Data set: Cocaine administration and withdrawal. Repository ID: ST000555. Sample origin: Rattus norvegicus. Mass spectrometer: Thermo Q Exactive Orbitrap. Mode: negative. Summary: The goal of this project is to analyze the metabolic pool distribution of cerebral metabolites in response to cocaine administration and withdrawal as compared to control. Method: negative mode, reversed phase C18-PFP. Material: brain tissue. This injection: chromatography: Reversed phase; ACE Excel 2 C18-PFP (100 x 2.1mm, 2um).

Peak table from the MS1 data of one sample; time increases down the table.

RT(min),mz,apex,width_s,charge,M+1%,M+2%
5.16,391.4,1.1e5,2,1,28,-
5.17,247.1,8.9e6,2,1,18,2
5.17,211.2,2.1e5,2,1,13,-
5.17,494.7,1.5e5,2,1,40,-
5.17,199.2,1.1e6,2,1,13,2
5.17,293.1,5.8e4,2,1,31,-
5.18,297.2,5.4e5,2,1,23,-
5.18,661.3,3.3e5,2,1,27,-
5.18,683.3,1.3e5,2,1,38,-
5.18,330.3,7.2e4,1,-,-,-
5.19,285.3,6.6e4,2,-,-,-
5.21,397.1,6.4e4,2,-,-,-
5.21,339.3,5.9e4,8,-,-,-
5.22,265.2,6.9e4,2,-,-,-
5.22,261.2,4.9e4,2,1,26,-
5.22,381.0,4.5e4,2,1,20,-
5.23,225.2,6.2e6,2,1,14,2
5.23,297.2,5.6e5,2,1,26,-
5.23,286.2,7.4e4,2,-,-,-
5.23,271.1,5.4e4,3,-,-,-
5.23,498.7,4.1e5,1,-,-,-
5.23,294.8,1.3e5,3,-,-,-
5.23,474.5,1.1e5,3,1,14,-
5.23,501.1,7.0e4,2,1,25,-
5.23,273.2,6.9e4,2,-,-,-
5.23,476.0,4.7e4,1,-,-,-
5.24,249.2,1.3e7,2,1,17,2
5.24,462.8,1.4e5,1,1,37,23
5.24,237.2,1.2e5,2,1,23,-
5.24,439.3,6.2e4,3,1,16,-
5.24,438.4,4.3e4,2,1,19,23
5.25,213.2,1.3e7,2,1,13,1
5.25,299.3,1.9e6,2,1,19,3
5.25,426.8,1.8e5,2,-,-,-
5.25,591.3,1.0e5,2,-,-,-
5.25,258.9,7.9e4,2,1,22,-
5.26,861.4,4.6e4,3,1,58,-
5.26,939.6,4.2e4,2,-,-,-
5.26,385.1,5.6e4,2,-,-,-
5.26,833.5,4.3e4,6,-,-,-
